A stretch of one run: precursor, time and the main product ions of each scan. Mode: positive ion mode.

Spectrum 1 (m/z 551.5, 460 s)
#mass;I(rel)
103.9;31
120.9;22
162.8;19
183.8;100
203.3;22
206.8;21
234.7;20
252.3;21
266.6;21
344.1;26
364.5;20
367.7;19
380.6;19
459.7;24
500.0;19
520.4;22
548.4;32
551.5;33

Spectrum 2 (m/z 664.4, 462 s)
#mass;I(rel)
86.6;10
98.3;10
111.1;10
139.8;10
183.8;11
208.2;10
332.7;11
334.7;100
335.7;18
402.7;15
476.7;19
477.7;14
478.7;14
502.7;13
503.7;12
520.7;15
521.7;31
620.4;12

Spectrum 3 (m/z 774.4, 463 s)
#mass;I(rel)
59.2;8
62.9;8
183.6;8
183.8;100
185.8;8
213.9;10
320.7;8
370.2;10
372.6;19
380.8;8
443.6;8
447.1;8
448.5;8
459.7;8
494.5;10
502.4;10
619.5;10
667.7;8

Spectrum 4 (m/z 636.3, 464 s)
#mass;I(rel)
189.8;19
256.8;21
258.8;20
292.7;19
292.8;19
303.8;65
308.7;21
346.8;21
352.7;100
353.7;31
372.6;24
392.5;31
524.3;49
580.3;94
581.3;33
632.5;20
634.4;31
636.3;27

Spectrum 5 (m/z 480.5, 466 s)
#mass;I(rel)
106.9;22
124.8;20
152.8;22
162.9;19
190.6;19
196.8;19
233.7;20
255.2;19
255.9;20
274.7;22
281.2;21
313.2;19
350.7;19
354.7;62
355.7;25
366.6;54
478.5;25
480.5;100

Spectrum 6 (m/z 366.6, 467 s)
#mass;I(rel)
94.9;49
127.2;38
128.8;35
139.8;36
143.8;40
159.7;34
177.7;51
208.7;51
209.7;34
216.7;37
234.7;45
244.7;39
263.8;87
268.8;35
282.7;34
331.5;35
338.7;35
366.6;100

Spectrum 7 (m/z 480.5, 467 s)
#mass;I(rel)
134.9;27
146.9;35
157.8;29
199.9;27
200.9;28
230.8;28
261.6;29
315.2;34
319.6;38
350.3;26
354.7;50
355.7;52
366.6;27
384.6;41
463.6;27
478.5;37
480.5;100
480.6;34

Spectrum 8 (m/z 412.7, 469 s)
#mass;I(rel)
87.2;34
124.9;34
131.8;37
132.8;39
157.9;40
167.0;43
180.8;42
191.7;39
216.7;39
251.9;40
268.7;35
312.7;40
324.4;39
330.7;37
342.6;55
342.9;49
367.6;37
412.7;100

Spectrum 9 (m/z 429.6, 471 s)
#mass;I(rel)
110.0;51
116.9;40
150.9;50
164.8;40
196.8;39
206.7;49
220.8;44
222.7;43
222.8;39
228.8;43
259.8;42
272.8;40
278.4;42
286.7;48
317.7;45
356.6;46
427.7;43
429.6;100

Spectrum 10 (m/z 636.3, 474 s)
#mass;I(rel)
100.5;21
136.9;26
156.9;22
256.8;28
310.8;21
324.8;48
334.7;21
382.5;21
392.5;31
397.6;26
452.6;21
509.8;28
524.3;47
580.3;100
581.3;49
618.4;23
634.4;28
636.3;61

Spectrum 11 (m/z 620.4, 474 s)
#mass;I(rel)
107.9;21
108.9;19
132.9;24
195.8;18
216.8;20
229.4;23
342.7;21
364.6;19
377.9;19
414.6;19
437.5;24
468.5;21
488.0;19
490.5;18
588.9;20
617.4;23
618.4;25
620.4;100

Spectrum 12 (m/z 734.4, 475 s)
#mass;I(rel)
136.8;13
183.8;100
200.8;16
245.2;18
324.8;12
336.7;13
338.7;26
420.6;59
421.6;19
423.5;12
442.5;15
472.5;12
576.6;12
579.6;13
611.4;12
677.4;43
734.3;18
734.4;19

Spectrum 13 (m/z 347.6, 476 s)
#mass;I(rel)
71.1;26
106.0;21
155.9;22
162.8;22
178.9;34
191.8;24
195.7;39
215.8;24
218.7;26
218.8;100
219.8;34
222.8;21
235.5;21
280.7;21
316.6;29
334.6;33
344.8;22
345.6;24

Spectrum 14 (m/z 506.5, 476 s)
#mass;I(rel)
93.0;29
143.6;31
158.0;27
170.8;28
177.7;25
196.8;100
277.7;25
320.6;26
334.6;45
334.7;29
392.5;28
397.6;25
418.7;29
446.5;57
446.6;31
503.5;50
504.5;28
506.5;43

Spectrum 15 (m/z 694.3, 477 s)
#mass;I(rel)
165.8;18
167.8;19
176.9;16
226.6;16
252.7;17
300.9;16
303.1;19
328.7;17
334.7;24
374.6;17
379.7;16
555.6;30
620.4;18
634.4;20
649.4;16
690.8;16
694.3;100
694.4;19

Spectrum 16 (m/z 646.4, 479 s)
#mass;I(rel)
116.9;19
212.8;13
258.8;28
264.8;13
269.8;14
317.8;12
333.7;14
334.7;100
335.7;20
336.7;13
348.8;14
402.6;12
404.7;15
466.6;12
468.1;12
472.6;15
521.7;17
631.0;12

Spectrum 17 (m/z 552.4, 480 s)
#mass;I(rel)
76.4;11
103.9;12
116.9;12
118.9;12
181.6;14
308.1;11
321.6;16
334.8;12
366.8;11
369.6;11
377.6;11
399.1;12
418.5;17
451.1;11
452.5;11
548.5;23
549.5;16
552.4;100

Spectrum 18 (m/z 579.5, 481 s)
#mass;I(rel)
134.8;7
167.8;5
205.8;6
216.8;5
246.7;6
255.9;5
270.8;5
292.7;5
293.8;5
352.7;6
366.6;6
366.6;8
374.6;9
539.3;5
545.5;6
557.0;6
576.4;8
579.5;100

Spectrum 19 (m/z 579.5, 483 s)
#mass;I(rel)
147.8;8
166.9;8
197.8;9
209.8;8
218.8;8
236.7;9
251.9;8
300.7;11
334.7;17
335.7;13
354.7;8
420.1;9
459.6;8
493.7;8
552.4;8
557.7;9
577.5;11
579.5;100

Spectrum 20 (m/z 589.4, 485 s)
#mass;I(rel)
90.4;29
135.9;32
140.6;34
234.7;29
261.7;37
262.7;38
262.8;36
273.2;32
278.7;36
282.7;36
313.7;32
464.5;29
473.5;34
478.5;32
527.6;30
553.8;32
586.5;29
589.4;100

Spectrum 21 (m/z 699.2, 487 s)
#mass;I(rel)
174.2;6
176.9;6
207.7;6
298.6;6
324.8;6
334.8;6
338.7;9
368.6;11
369.6;9
413.0;6
541.6;10
542.6;7
639.4;7
658.0;8
658.2;100
659.2;23
660.2;9
661.2;8

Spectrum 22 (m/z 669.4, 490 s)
#mass;I(rel)
134.9;83
208.9;66
212.7;66
261.8;72
348.7;66
356.6;67
371.6;91
387.2;66
397.6;69
416.6;77
478.5;75
527.6;75
536.5;69
652.5;69
665.4;64
666.4;100
669.2;67
669.4;89

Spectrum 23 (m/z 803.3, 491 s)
#mass;I(rel)
55.0;27
79.5;26
106.6;24
183.8;100
195.8;25
216.6;30
281.9;25
366.7;95
367.7;26
391.7;28
414.5;43
469.5;26
506.0;25
602.6;24
618.6;28
744.3;27
801.2;29
803.3;37

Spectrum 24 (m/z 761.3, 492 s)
#mass;I(rel)
52.4;8
103.9;7
110.9;7
183.8;100
184.8;9
238.9;7
274.7;7
276.7;8
276.7;19
306.8;8
340.7;7
363.7;8
367.7;10
368.6;10
407.7;7
417.6;12
576.6;16
759.4;7

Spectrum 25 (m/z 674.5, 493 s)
#mass;I(rel)
52.0;23
82.3;26
160.6;22
164.7;26
261.8;22
263.8;39
290.6;21
360.6;25
416.1;27
445.5;22
498.5;26
501.7;64
518.6;24
519.7;99
520.7;43
521.7;100
531.7;32
533.7;31

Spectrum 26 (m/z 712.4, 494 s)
#mass;I(rel)
122.9;11
139.8;11
155.8;11
183.8;23
273.8;9
324.8;10
361.8;9
381.7;8
539.7;20
555.6;20
556.6;8
557.6;100
558.6;29
559.6;8
573.6;30
574.6;15
637.5;8
653.4;9

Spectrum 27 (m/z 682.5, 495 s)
#mass;I(rel)
139.8;57
161.8;71
306.8;41
326.6;31
361.8;57
424.1;36
525.7;37
525.7;32
526.6;42
528.8;33
530.6;44
541.6;37
542.6;40
543.6;93
544.6;47
678.4;31
679.5;42
680.4;100

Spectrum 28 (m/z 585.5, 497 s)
#mass;I(rel)
110.7;17
156.9;19
158.7;21
166.6;18
225.8;17
247.7;17
262.7;21
270.8;21
283.8;100
284.9;17
285.9;32
395.6;21
398.7;18
407.1;18
420.6;29
527.5;20
585.5;27
585.5;59

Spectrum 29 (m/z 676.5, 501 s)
#mass;I(rel)
151.8;40
164.8;35
183.8;39
259.3;31
269.9;34
367.2;37
370.6;33
461.0;33
500.7;42
501.7;33
515.7;51
516.7;32
519.7;79
520.7;55
521.7;100
522.7;81
672.4;38
674.4;40

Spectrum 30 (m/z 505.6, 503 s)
#mass;I(rel)
98.8;24
180.8;24
187.8;23
199.9;100
200.9;30
227.9;46
234.7;22
234.8;23
318.7;30
347.6;22
364.6;23
373.6;22
392.2;24
406.6;23
440.6;23
484.6;24
502.5;27
504.0;27

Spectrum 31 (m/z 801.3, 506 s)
#mass;I(rel)
173.9;23
175.3;22
183.8;87
293.8;23
306.7;24
307.8;21
366.7;95
374.7;23
381.7;30
396.6;22
404.7;37
406.7;29
435.6;21
442.6;100
443.6;27
616.6;43
680.5;36
744.3;30

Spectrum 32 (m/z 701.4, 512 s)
#mass;I(rel)
57.1;41
120.9;42
183.8;71
226.6;64
227.8;40
250.8;41
294.5;44
325.8;55
338.7;100
363.7;49
377.7;52
408.5;40
428.6;44
463.5;45
559.7;48
585.5;45
640.4;50
668.4;40

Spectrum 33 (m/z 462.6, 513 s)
#mass;I(rel)
47.4;26
121.9;25
122.8;24
148.8;29
160.8;24
164.8;25
183.8;24
198.8;24
216.8;29
238.7;24
250.4;25
318.7;25
338.7;35
350.6;38
395.6;26
403.6;25
460.6;33
462.6;100

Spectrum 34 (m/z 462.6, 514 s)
#mass;I(rel)
92.9;38
116.9;32
124.8;59
208.7;41
350.6;63
351.6;32
354.7;32
363.9;33
366.6;33
370.7;38
400.5;39
405.5;34
405.6;35
406.5;43
460.6;35
462.6;100
462.6;32
462.6;35

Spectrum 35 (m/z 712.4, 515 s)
#mass;I(rel)
156.9;28
164.9;28
183.8;36
184.8;32
262.8;30
348.7;31
374.7;51
443.5;30
539.7;32
540.7;32
555.6;56
556.6;29
557.6;73
558.6;53
573.6;56
653.4;100
710.4;53
712.3;43

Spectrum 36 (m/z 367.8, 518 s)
#mass;I(rel)
120.9;19
121.9;16
124.9;14
136.7;13
149.7;14
150.8;12
159.7;11
164.7;11
180.4;13
246.3;12
256.7;12
272.6;18
303.8;11
313.8;15
323.8;14
348.6;12
364.9;11
367.8;100

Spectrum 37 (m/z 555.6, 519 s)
#mass;I(rel)
88.3;25
185.8;21
238.7;25
268.7;22
271.8;20
278.8;23
282.8;93
283.8;40
289.8;21
299.8;98
300.8;26
330.7;21
334.7;25
345.7;23
385.6;26
508.3;21
553.5;56
555.6;100

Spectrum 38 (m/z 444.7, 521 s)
#mass;I(rel)
108.9;62
110.9;30
122.8;33
156.8;30
165.8;37
168.8;43
216.8;37
234.8;34
268.8;35
322.7;37
332.7;30
358.7;30
439.2;31
441.7;33
442.6;35
444.5;30
444.6;37
444.6;100

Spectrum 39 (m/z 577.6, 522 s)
#mass;I(rel)
104.0;14
148.8;18
201.8;17
234.8;16
275.7;16
293.7;18
299.8;39
350.2;15
357.2;14
402.6;15
482.3;18
528.6;17
574.5;23
575.5;27
576.0;14
577.5;14
577.6;100
577.7;14

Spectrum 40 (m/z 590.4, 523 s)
#mass;I(rel)
46.5;34
77.2;34
105.9;43
130.2;41
213.9;58
227.5;41
264.8;36
308.7;35
349.6;38
448.6;36
478.5;63
501.5;41
556.0;49
581.3;36
586.6;39
587.5;40
588.5;70
590.4;100

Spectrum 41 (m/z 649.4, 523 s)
#mass;I(rel)
144.9;16
162.8;19
167.8;16
183.8;21
226.6;20
264.7;16
279.8;17
425.7;16
495.7;23
513.6;100
523.7;15
543.2;16
567.5;16
645.4;40
646.4;36
646.5;16
647.4;24
649.4;20

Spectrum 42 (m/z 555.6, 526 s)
#mass;I(rel)
75.6;20
124.4;19
184.8;18
188.8;17
191.1;17
233.7;22
235.7;20
240.7;23
267.1;17
282.8;54
284.8;21
299.8;59
310.8;26
384.6;18
445.5;31
493.7;23
551.5;26
555.6;100

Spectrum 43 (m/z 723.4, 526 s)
#mass;I(rel)
72.5;48
136.9;39
183.8;100
250.8;39
344.2;38
366.7;37
469.5;39
499.0;41
559.7;45
569.6;58
570.6;38
583.6;79
584.6;39
631.3;36
680.4;50
681.4;52
719.4;49
723.4;62

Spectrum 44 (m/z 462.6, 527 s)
#mass;I(rel)
46.8;9
112.9;8
122.9;6
138.8;6
140.8;10
145.1;8
158.8;6
190.8;7
193.1;7
238.7;7
246.7;8
328.7;8
350.6;40
351.6;12
406.6;10
408.7;6
459.6;10
462.6;100

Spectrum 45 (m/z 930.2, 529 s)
#mass;I(rel)
163.9;7
174.9;6
329.0;6
362.9;8
394.6;7
416.7;8
452.0;7
471.6;6
473.6;6
474.6;7
475.2;7
476.6;100
477.6;25
478.6;11
479.5;6
548.5;7
745.4;6
928.1;6

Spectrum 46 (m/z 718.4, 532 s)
#mass;I(rel)
57.1;10
64.2;12
120.9;11
122.9;13
161.8;11
183.8;100
195.8;13
226.6;15
248.7;12
264.7;14
405.6;15
559.8;10
563.7;11
598.5;10
611.6;10
714.2;14
715.3;12
718.4;14

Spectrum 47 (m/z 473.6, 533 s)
#mass;I(rel)
52.6;18
63.2;16
89.2;17
103.9;16
104.7;16
115.9;18
134.8;17
152.8;100
170.8;66
171.8;56
172.8;28
247.7;20
304.7;18
361.6;24
361.7;26
364.6;53
416.6;44
473.6;54

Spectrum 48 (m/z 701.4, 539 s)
#mass;I(rel)
108.9;20
136.9;18
154.9;16
183.8;28
226.6;40
264.8;16
292.8;17
324.8;100
325.8;21
338.7;47
339.7;22
362.4;19
362.8;20
539.6;24
545.6;37
558.6;19
560.6;28
647.4;22

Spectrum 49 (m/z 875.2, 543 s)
#mass;I(rel)
147.7;5
159.8;5
183.8;10
339.1;6
365.7;6
404.9;4
412.6;14
413.6;19
414.6;5
415.5;5
479.6;5
485.6;100
486.6;49
487.6;9
535.5;5
552.3;4
804.3;4
805.2;4

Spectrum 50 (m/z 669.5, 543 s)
#mass;I(rel)
104.0;15
139.8;23
148.7;17
163.9;15
276.7;40
277.7;15
292.7;15
333.8;25
497.6;21
498.6;21
515.6;70
516.6;37
516.8;15
527.6;19
533.6;36
603.4;15
651.5;20
669.4;100

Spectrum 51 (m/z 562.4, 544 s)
#mass;I(rel)
103.9;11
172.8;21
215.7;11
235.7;12
304.7;9
387.6;9
447.5;14
475.4;22
499.5;19
502.4;32
503.4;23
534.4;81
535.4;39
536.4;9
559.5;100
560.5;57
562.3;71
562.4;11

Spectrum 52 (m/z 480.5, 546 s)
#mass;I(rel)
152.8;20
170.7;15
171.7;13
171.8;13
175.8;15
188.7;22
189.7;12
221.8;20
239.7;21
242.6;13
243.4;13
300.7;61
301.7;20
334.6;13
412.5;16
412.6;100
413.6;24
478.6;15

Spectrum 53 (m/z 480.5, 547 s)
#mass;I(rel)
124.8;21
137.8;22
140.7;21
148.9;20
152.8;20
162.7;22
176.8;20
221.8;32
229.9;23
239.8;22
256.7;20
294.7;24
300.7;36
412.6;100
476.6;29
477.6;20
478.5;22
478.6;29

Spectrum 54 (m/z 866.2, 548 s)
#mass;I(rel)
183.8;100
204.3;42
227.6;41
322.7;43
362.3;40
362.4;37
412.6;86
472.6;45
475.6;44
476.4;37
476.5;76
477.6;40
572.5;42
633.9;39
707.7;44
795.3;37
796.3;59
864.2;42

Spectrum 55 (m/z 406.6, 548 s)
#mass;I(rel)
87.8;32
129.8;28
130.9;28
158.7;27
164.7;26
164.8;35
164.9;26
202.6;39
232.7;28
262.7;35
264.7;26
278.8;23
341.7;21
377.7;23
389.5;48
394.5;34
404.6;34
404.6;100

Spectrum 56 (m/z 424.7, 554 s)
#mass;I(rel)
118.9;14
122.9;9
164.4;10
178.8;11
183.8;9
194.8;13
195.8;11
196.8;14
200.7;10
240.5;9
244.5;12
246.5;9
283.3;11
292.7;10
320.4;16
342.7;11
421.6;9
424.7;100

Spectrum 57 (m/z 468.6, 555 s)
#mass;I(rel)
122.9;10
148.8;8
148.9;7
161.9;6
190.8;6
196.9;7
207.7;8
219.8;6
239.8;6
257.2;6
292.7;6
312.5;7
378.6;6
402.6;6
427.6;9
468.5;6
468.6;9
468.6;100

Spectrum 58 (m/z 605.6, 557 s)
#mass;I(rel)
95.8;17
209.8;16
249.8;25
301.5;18
304.7;21
321.3;18
321.7;23
328.8;20
341.8;18
387.7;20
432.6;21
527.3;19
536.5;18
601.6;25
602.4;25
602.5;39
605.5;32
605.6;100

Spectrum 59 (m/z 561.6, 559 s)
#mass;I(rel)
107.9;17
156.8;17
162.5;16
194.5;17
226.6;15
233.7;15
255.7;18
255.9;75
256.9;32
282.8;15
283.8;34
284.8;15
366.3;18
558.6;15
559.5;22
559.6;23
561.5;25
561.6;100

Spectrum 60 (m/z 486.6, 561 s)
#mass;I(rel)
93.3;18
158.7;21
203.8;17
255.2;18
260.8;17
263.8;19
306.7;18
424.5;17
428.5;17
428.7;20
484.4;20
484.6;26
484.6;29
486.5;20
486.6;26
486.6;29
486.6;100
486.9;17

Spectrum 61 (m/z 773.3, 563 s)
#mass;I(rel)
139.6;10
149.8;11
183.8;100
226.6;24
275.8;10
362.3;26
386.7;17
430.2;23
498.1;11
600.7;11
687.0;11
768.3;13
770.4;10
771.3;32
771.3;33
771.3;14
773.3;72
773.3;16

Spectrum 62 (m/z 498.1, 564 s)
#mass;I(rel)
110.1;15
132.9;13
158.7;23
184.8;13
195.3;16
196.8;15
211.9;13
226.6;100
228.6;14
266.7;13
294.5;16
311.8;16
442.6;13
495.6;18
495.7;34
496.6;15
497.7;14
498.0;19

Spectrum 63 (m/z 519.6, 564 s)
#mass;I(rel)
55.7;21
153.9;17
180.8;15
190.8;16
190.8;17
209.8;15
224.8;16
231.8;15
242.7;16
249.7;100
256.8;18
264.9;19
275.4;20
277.7;31
408.6;15
516.6;22
516.6;29
519.6;39

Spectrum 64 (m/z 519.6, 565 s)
#mass;I(rel)
106.9;20
120.9;40
152.9;20
189.8;23
190.8;21
231.8;37
232.8;20
234.7;20
249.7;100
250.7;36
277.7;37
277.7;20
287.8;19
295.7;38
407.6;29
437.5;20
516.6;22
519.6;94

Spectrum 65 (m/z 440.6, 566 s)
#mass;I(rel)
85.5;42
127.4;24
166.9;35
186.9;26
252.7;27
256.7;46
291.7;37
294.7;32
314.7;42
315.7;39
351.5;29
370.6;100
371.6;28
374.1;28
437.6;43
438.6;38
438.6;44
440.6;27

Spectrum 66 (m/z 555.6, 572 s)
#mass;I(rel)
67.8;5
148.9;8
158.7;8
228.6;5
246.7;5
271.9;6
280.8;5
282.7;5
282.8;47
283.8;5
304.7;7
310.8;100
311.8;18
312.8;8
314.7;5
317.8;5
551.5;5
555.6;17

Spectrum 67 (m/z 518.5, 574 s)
#mass;I(rel)
158.7;5
180.8;4
206.8;5
222.7;5
244.7;4
249.7;5
294.6;5
384.6;5
406.6;59
407.6;16
408.6;7
456.7;6
504.0;5
509.1;5
514.6;15
516.6;5
518.4;7
518.5;100

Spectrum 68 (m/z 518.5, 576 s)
#mass;I(rel)
128.8;3
136.9;2
160.9;3
230.7;2
239.7;2
261.6;2
264.5;2
294.6;4
332.7;2
406.6;32
407.6;9
408.6;3
515.6;3
516.5;2
516.6;2
516.6;3
518.5;100
518.8;2

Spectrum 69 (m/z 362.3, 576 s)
#mass;I(rel)
90.8;40
96.9;60
116.3;44
151.7;31
158.7;100
160.7;23
162.7;32
180.7;35
208.9;7
209.8;44
227.4;44
250.7;38
254.8;55
282.7;35
300.4;43
304.7;42
360.6;64
362.6;33

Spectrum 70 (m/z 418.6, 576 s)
#mass;I(rel)
120.9;33
148.8;100
158.7;33
198.7;36
202.8;36
220.7;43
236.7;40
276.7;36
292.7;45
323.8;44
348.6;41
357.6;38
358.7;40
360.6;37
363.7;33
416.6;45
416.7;57
418.6;42

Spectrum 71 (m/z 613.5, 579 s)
#mass;I(rel)
112.2;7
121.8;7
168.8;11
176.8;7
192.8;7
212.5;7
226.6;8
238.7;7
310.8;21
319.8;7
446.6;7
501.5;10
544.6;11
545.2;7
557.6;7
609.6;10
611.6;9
613.5;100

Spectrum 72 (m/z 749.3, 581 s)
#mass;I(rel)
122.9;15
134.9;14
163.8;15
164.8;17
183.8;100
214.8;15
226.6;21
278.8;15
363.7;21
386.7;35
387.7;18
388.7;18
440.4;17
593.5;15
692.4;20
745.3;21
747.3;18
749.3;20

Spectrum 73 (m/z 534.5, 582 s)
#mass;I(rel)
110.9;45
112.4;59
134.9;46
148.8;47
158.7;49
166.8;53
166.8;61
188.9;51
248.7;47
264.5;47
276.7;65
338.7;44
472.6;65
530.5;50
530.6;77
531.5;49
532.5;100
534.4;46

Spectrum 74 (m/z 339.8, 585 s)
#mass;I(rel)
94.9;26
96.9;21
120.9;25
122.9;28
123.0;5
153.9;18
157.9;23
166.8;25
171.9;25
208.9;19
213.9;16
214.9;15
335.4;12
336.6;21
339.8;100
339.9;27
340.1;9

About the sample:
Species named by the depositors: Bryozoans and Tunicates
Acquired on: maXis
Preparation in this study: Extracted with ethyl acetate and methanol; UPLC-MS/MS on a Bruker maXis qTOF.
Study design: Benthic interaction samples (mostly bryozoans and tunicates) were collected from ARMS plates in Moorea.
Extract: ethyl acetate and methanol
Method: UPLC-MS/MS qTOF maXis
Setting: ARMS plates, Moorea, Pacific Ocean
Dataset: Moorea Interactions 2014 UPLC-MS/MS qTOF Maxis
Keywords: Test complete submission
Repository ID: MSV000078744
